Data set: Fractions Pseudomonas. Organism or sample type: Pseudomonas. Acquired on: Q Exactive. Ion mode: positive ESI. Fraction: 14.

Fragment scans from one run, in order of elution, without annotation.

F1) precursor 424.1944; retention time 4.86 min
strong (>30%): 424.1936 190.0319
medium (5-30%): 201.0914 272.1767 137.0055 120.0442
weak (<5%): 390.2071 288.1940 203.0944 355.8006

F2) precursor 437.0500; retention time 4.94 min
strong (>30%): 437.0449
medium (5-30%): 350.0359 393.0553 324.0211
weak (<5%): 365.0622 349.0309 230.0248 408.1220 89.8880 375.0461

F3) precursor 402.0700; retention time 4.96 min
strong (>30%): 402.0663 384.0558
medium (5-30%): 356.0606 327.0202
weak (<5%): 328.0276

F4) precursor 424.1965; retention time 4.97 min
strong (>30%): 424.1938 190.0319
medium (5-30%): 272.1762 201.0906 137.0054 288.1944
weak (<5%): 305.1540 390.2044 120.0444 368.7716

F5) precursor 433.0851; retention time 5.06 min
strong (>30%): 208.0426
medium (5-30%): 415.0778 137.0054 313.9799 312.9771 178.0320 120.0444

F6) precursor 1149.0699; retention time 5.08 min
strong (>30%): 208.0427 415.0773
medium (5-30%): 137.0050 652.5129 1078.6344 684.4536 499.2768 202.7797 214.1629

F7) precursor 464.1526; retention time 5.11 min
strong (>30%): 178.0319 206.0272
medium (5-30%): 223.9839 224.0382 120.0447 446.1428
weak (<5%): 464.1532 211.1021 410.8468 87.9786

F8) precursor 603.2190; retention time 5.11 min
strong (>30%): 325.0670 172.0425 128.0527
medium (5-30%): 190.0318 146.0269 181.1009 100.0214 197.1323 585.2095 603.2174

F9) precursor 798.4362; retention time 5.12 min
strong (>30%): 424.1937
medium (5-30%): 375.2464 190.0319 341.2584 272.1764 201.0912
weak (<5%): 137.0054 288.1943 390.2058 305.1557

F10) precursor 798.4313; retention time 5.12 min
strong (>30%): 424.1935
medium (5-30%): 375.2465 190.0320 341.2589 272.1773 201.0913
weak (<5%): 305.1554 288.1944 137.0057

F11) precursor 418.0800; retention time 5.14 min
strong (>30%): 209.0459 208.0427 211.0410 210.0368 418.0787 137.0054 139.0013
medium (5-30%): 138.0089 120.0442 140.0047

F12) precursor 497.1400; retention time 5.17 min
strong (>30%): 497.1419 415.1701
medium (5-30%): 276.0213 250.0051
weak (<5%): 277.0284 251.0146 289.0276 263.0138 336.2073 275.0127

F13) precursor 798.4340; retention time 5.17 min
strong (>30%): 424.1936
medium (5-30%): 375.2464 341.2580 190.0319 272.1767 201.0907
weak (<5%): 137.0056 390.2075 288.1953 120.0443

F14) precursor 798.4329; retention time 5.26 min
strong (>30%): 424.1937 375.2463
medium (5-30%): 190.0320 341.2586 272.1771 201.0907
weak (<5%): 137.0053 288.1942 120.0445 305.1563

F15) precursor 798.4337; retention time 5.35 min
strong (>30%): 424.1937
medium (5-30%): 375.2463 190.0320 341.2587 272.1766 201.0909
weak (<5%): 137.0054 288.1953 305.1561 120.0443

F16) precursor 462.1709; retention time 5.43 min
strong (>30%): 462.1703
medium (5-30%): 349.0742 320.0348 348.0662
weak (<5%): 332.0708 277.1792 306.0189 231.1741 350.0839 121.0276

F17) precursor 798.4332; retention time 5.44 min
strong (>30%): 424.1936
medium (5-30%): 375.2463 190.0319 272.1766 341.2586 201.0907
weak (<5%): 137.0054 288.1950 120.0443 305.1559

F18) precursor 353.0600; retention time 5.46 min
strong (>30%): 353.0603
medium (5-30%): 324.0211
weak (<5%): 221.7833 132.9732

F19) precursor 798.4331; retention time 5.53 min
strong (>30%): 424.1937
medium (5-30%): 190.0319 272.1767 375.2462 201.0907
weak (<5%): 288.1953 305.1563 137.0054 390.2066 120.0444

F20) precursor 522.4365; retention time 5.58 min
strong (>30%): 145.1221 285.9663
medium (5-30%): 284.9637 425.1947 522.4334 213.8016 229.2861 308.3133 308.1137 186.8111

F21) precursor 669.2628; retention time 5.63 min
strong (>30%): 295.0562 208.0426 415.0778
medium (5-30%): 121.0283 137.0051 178.0322 190.0322 426.1941
weak (<5%): 120.0439 220.0423

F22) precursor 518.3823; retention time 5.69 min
strong (>30%): 487.3414 427.3227 357.2422 175.0863
medium (5-30%): 417.2651 190.0320 176.0909 221.0748 191.0354 458.9915

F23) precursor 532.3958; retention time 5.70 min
strong (>30%): 487.3405 427.3195 357.2430 249.1844 417.2636
medium (5-30%): 399.2515 315.1928 97.0647 452.8893 113.0579

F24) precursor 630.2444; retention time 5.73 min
strong (>30%): 424.1935
medium (5-30%): 190.0319 272.1765 201.0907
weak (<5%): 137.0054 288.1950 426.1960 305.1567 120.0442

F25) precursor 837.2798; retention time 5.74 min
strong (>30%): 424.1936
medium (5-30%): 190.0319 207.0587 272.1766 208.0425 201.0909 178.0316
weak (<5%): 137.0054 288.1943 305.1559

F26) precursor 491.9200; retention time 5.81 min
strong (>30%): 491.9154
medium (5-30%): 291.9608 293.9582
weak (<5%): 411.0003 412.9963 259.0051 192.2063

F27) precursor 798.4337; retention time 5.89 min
strong (>30%): 424.1936
medium (5-30%): 190.0319 272.1768 201.0907
weak (<5%): 288.1950 137.0054 305.1559 120.0443 390.2064

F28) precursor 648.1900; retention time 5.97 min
strong (>30%): 648.1838
medium (5-30%): 412.0064 612.2053
weak (<5%): 494.0774 542.1309 438.0209 378.0484 395.7700 98.9305

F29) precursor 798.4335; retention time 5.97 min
strong (>30%): 424.1935
medium (5-30%): 190.0318 272.1764 201.0907
weak (<5%): 375.2463 137.0056 305.1559 288.1956 390.2058

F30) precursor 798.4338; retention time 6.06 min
strong (>30%): 424.1937
medium (5-30%): 190.0318 272.1767 201.0906
weak (<5%): 375.2472 137.0053 288.1971
